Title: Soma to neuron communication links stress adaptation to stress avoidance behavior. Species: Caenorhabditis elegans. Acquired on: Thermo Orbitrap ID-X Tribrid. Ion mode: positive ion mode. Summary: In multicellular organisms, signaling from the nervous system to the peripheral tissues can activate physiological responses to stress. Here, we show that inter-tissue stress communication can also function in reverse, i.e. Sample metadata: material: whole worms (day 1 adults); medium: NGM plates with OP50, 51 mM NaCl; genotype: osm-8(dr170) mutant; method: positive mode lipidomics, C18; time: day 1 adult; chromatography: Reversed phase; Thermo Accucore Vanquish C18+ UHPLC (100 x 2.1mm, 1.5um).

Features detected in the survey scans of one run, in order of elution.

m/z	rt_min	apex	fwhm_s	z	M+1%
369.1884	14.42	8.5e4	17	-	-
316.2482	14.42	8.3e4	21	-	-
726.5430	14.45	6.2e5	8	1	44
663.4954	14.45	4.0e5	9	-	-
686.5718	14.45	3.5e5	9	1	46
436.2540	14.45	3.0e5	26	-	-
274.1649	14.45	1.9e5	262	-	-
796.6202	14.45	1.7e5	9	-	-
341.1958	14.45	1.2e5	288	-	-
688.5224	14.45	1.1e5	27	-	-
352.2329	14.47	3.1e5	23	-	-
344.2067	14.47	1.9e5	27	-	-
314.1962	14.47	1.0e5	23	-	-
834.5979	14.47	9.8e4	9	-	-
327.1413	14.47	9.4e4	26	-	-
714.5430	14.50	6.4e5	14	1	48
408.2591	14.50	4.7e5	23	1	20
376.2329	14.50	4.2e5	26	-	-
334.2224	14.50	3.7e5	27	-	-
332.2067	14.50	2.8e5	23	-	-
450.3060	14.50	2.0e5	23	-	-
330.2275	14.50	1.9e5	236	-	-
756.5537	14.50	1.3e5	6	-	-
332.2432	14.50	1.2e5	61	-	-
400.2330	14.50	1.0e5	189	-	-
364.2329	14.52	5.7e5	24	1	18
346.2223	14.52	5.1e5	26	-	-
766.5354	14.52	4.1e5	9	1	43
348.2380	14.52	2.9e5	23	-	-
360.2381	14.52	2.8e5	271	1	23
388.2330	14.52	2.0e5	24	-	-
325.2009	14.52	1.5e5	266	-	-
304.2117	14.52	1.3e5	24	-	-
850.6317	14.52	1.1e5	9	1	68
536.3063	14.52	9.8e4	26	-	-
592.3690	14.52	8.9e4	23	-	-
433.2543	14.52	8.9e4	18	-	-
496.3115	14.52	8.2e4	21	-	-
760.5848	14.55	5.0e5	9	1	47
777.6113	14.55	4.5e5	12	1	51
350.2173	14.55	4.1e5	23	-	-
728.5590	14.55	3.2e5	9	1	44
402.2486	14.55	2.3e5	253	-	-
466.3009	14.55	1.8e5	23	-	-
386.2537	14.55	1.7e5	26	-	-
805.6419	14.55	1.6e5	9	-	-
494.2959	14.55	1.5e5	23	-	-
368.2278	14.55	1.5e5	21	-	-
257.1384	14.55	1.3e5	228	-	-
740.5586	14.55	1.2e5	14	-	-
492.4047	14.55	1.1e5	23	-	-
364.1967	14.55	1.1e5	238	-	-
283.1150	14.55	1.1e5	21	-	-
339.1414	14.55	1.0e5	55	-	-
794.6057	14.55	1.0e5	8	-	-
444.2590	14.55	9.4e4	245	-	-
380.2278	14.57	3.2e5	26	1	20
374.2174	14.57	2.0e5	132	-	-
378.2485	14.57	2.0e5	23	-	-
790.6397	14.57	1.9e5	8	1	41
255.1591	14.57	1.6e5	26	-	-
424.2540	14.57	1.4e5	23	-	-
518.3322	14.57	1.2e5	23	-	-
849.6019	14.57	1.1e5	6	-	-
1476.1008	14.57	1.0e5	14	1	80
591.5708	14.57	9.5e4	8	-	-
460.2693	14.57	9.2e4	18	-	-
546.3635	14.57	8.8e4	20	-	-
444.3316	14.57	8.6e4	17	-	-
805.6064	14.60	8.6e5	9	1	53
788.5799	14.60	7.7e5	9	1	51
833.6376	14.60	6.6e5	9	1	51
784.6211	14.60	5.1e5	9	1	56
390.2486	14.60	4.8e5	24	1	23
339.2893	14.60	3.8e5	9	1	21
478.3890	14.60	3.7e5	23	1	34
810.5617	14.60	3.7e5	9	1	45
538.3128	14.60	3.1e5	9	-	-
306.1910	14.60	3.0e5	24	-	-
336.2017	14.60	2.6e5	309	-	-
754.5354	14.60	2.6e5	9	1	44
434.2747	14.60	2.5e5	24	-	-
478.3009	14.60	2.5e5	23	-	-
320.2068	14.60	2.4e5	276	-	-
316.2118	14.60	2.4e5	333	-	-
763.5841	14.60	2.3e5	9	-	-
829.6399	14.60	2.0e5	9	1	49
300.1806	14.60	1.9e5	248	-	-
404.2279	14.60	1.9e5	263	-	-
520.3016	14.60	1.8e5	8	-	-
448.2541	14.60	1.7e5	231	-	-
923.6692	14.60	1.6e5	6	-	-
482.2958	14.60	1.6e5	23	-	-
394.2434	14.60	1.5e5	26	-	-
363.2208	14.60	1.4e5	24	-	-
875.6849	14.60	1.4e5	8	1	82
454.2646	14.60	1.3e5	26	-	-
831.6226	14.60	1.1e5	9	-	-
311.1855	14.60	1.1e5	244	-	-
478.2644	14.60	1.1e5	24	-	-
